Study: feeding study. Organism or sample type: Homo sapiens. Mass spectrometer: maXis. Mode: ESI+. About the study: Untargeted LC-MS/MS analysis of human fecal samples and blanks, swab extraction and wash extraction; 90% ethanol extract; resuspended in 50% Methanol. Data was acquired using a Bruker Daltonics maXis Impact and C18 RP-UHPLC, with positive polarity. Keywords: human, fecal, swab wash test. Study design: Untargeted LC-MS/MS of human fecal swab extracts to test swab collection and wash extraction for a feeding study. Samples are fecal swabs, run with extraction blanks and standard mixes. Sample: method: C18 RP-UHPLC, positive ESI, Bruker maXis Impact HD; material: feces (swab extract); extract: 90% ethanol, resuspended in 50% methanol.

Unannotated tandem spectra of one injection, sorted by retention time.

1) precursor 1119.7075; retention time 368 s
{"masses": [89.0573,111.0819,115.0733,123.0407,153.0875,181.0789,209.0784,211.0940,223.0986,237.1449,249.1087,256.0933,273.0519,279.1521,303.1611,323.1491,345.1457,575.8824,611.2466,633.3421,645.3153,1119.7040],
 "heights": [2,2,4,3,1,2,3,2,2,2,1,1,2,2,2,2,2,2,2,1,2,100]}

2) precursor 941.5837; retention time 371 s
{"masses": [453.3384,454.3440,471.3479,472.3524,551.3058,552.3094,553.3068],
 "heights": [8,2,12,4,100,31,9]}

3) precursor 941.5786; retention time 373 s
{"masses": [453.3359,471.3453,472.3492,551.3020,552.3053,553.3059,554.3075],
 "heights": [4,11,5,100,32,10,2]}

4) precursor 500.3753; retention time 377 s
{"masses": [89.0599,101.0959,123.0413,123.0788,133.0856,137.0575,137.0954,145.1210,165.0504,177.0887,177.1094,181.0829,189.1481,195.0976,197.0780,209.0769,223.0934,235.1699,255.1195,311.1485,437.2967,455.3138],
 "heights": [100,49,77,53,90,35,36,93,32,40,35,65,44,36,39,32,58,46,33,42,33,36]}

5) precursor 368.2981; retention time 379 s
{"masses": [73.0641,85.0284,89.0600,101.0950,103.0764,107.0874,109.1002,121.0638,123.0412,123.0806,133.0850,145.1212,177.1139,179.1091,181.0882,191.0636,209.0766,211.2028,223.0857,239.1494,268.2619,269.2630],
 "heights": [7,4,51,15,4,6,5,10,10,8,7,11,12,5,8,7,11,5,4,7,100,11]}

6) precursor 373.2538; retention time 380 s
{"masses": [85.1015,95.0862,101.0581,105.0713,109.0651,109.1008,123.0771,123.1158,145.0995,159.0830,175.0281,195.0966,197.0772,211.2068,268.2614,269.2641,355.2589,357.2772,371.2776,373.2536],
 "heights": [2,3,2,2,2,2,3,3,2,2,2,2,2,3,80,16,3,2,2,100]}

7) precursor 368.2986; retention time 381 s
{"masses": [89.0602,107.0849,121.0654,121.0993,123.0392,123.0796,137.0551,137.0935,147.1140,151.0725,153.0530,165.0498,166.0889,175.0728,179.0671,193.0813,209.0799,211.2077,237.1084,251.1217,268.2610,307.1867],
 "heights": [8,9,7,21,14,35,8,6,7,6,8,7,7,6,6,7,25,7,11,8,100,6]}

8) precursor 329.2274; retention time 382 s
{"masses": [97.0636,105.0690,111.0785,112.9930,121.0618,121.1031,123.0403,123.0809,125.0587,135.0819,135.1152,137.0981,147.1163,149.0956,149.1318,181.0822,183.0662,197.0755,225.0716,255.1161,327.1793,329.2274],
 "heights": [8,13,7,8,8,10,7,18,8,12,9,7,12,8,7,16,14,14,8,14,9,100]}

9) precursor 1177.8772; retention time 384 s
{"masses": [339.2671,357.2767,358.2802,359.2846,375.2870,376.2910],
 "heights": [3,100,26,3,11,3]}

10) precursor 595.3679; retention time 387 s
{"masses": [89.0598,133.0844,142.9374,176.1093,279.1175,281.1349,324.1844,337.1026,368.2083,412.2331,416.1829,418.1827,460.2121,468.2958,469.2986,470.2988,486.2351,504.2390,512.3413,556.3635,560.3018,562.2975],
 "heights": [13,8,7,11,9,6,9,33,12,17,12,6,13,100,31,9,6,15,7,6,18,8]}

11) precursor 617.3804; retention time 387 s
{"masses": [89.0595,101.0960,133.0851,176.1073,177.1105,181.0817,337.1023,368.2083,412.2358,416.1847,460.2104,468.2956,469.2986,477.9852,504.2374,512.3207,540.0030,556.3674,558.0085,560.2978,561.3015,562.2972],
 "heights": [24,11,14,9,11,8,14,13,24,14,15,100,36,9,13,16,22,10,8,26,10,11]}

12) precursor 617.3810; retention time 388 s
{"masses": [89.0594,101.0965,123.0418,124.0813,133.0854,176.1087,324.1825,368.2100,412.2362,416.1856,460.2116,468.2974,469.2989,470.3012,504.2382,512.3273,513.3254,540.0043,556.3666,560.3009,561.3036,604.3415],
 "heights": [20,6,6,7,15,8,9,15,18,7,6,100,30,8,9,22,8,15,7,15,7,8]}
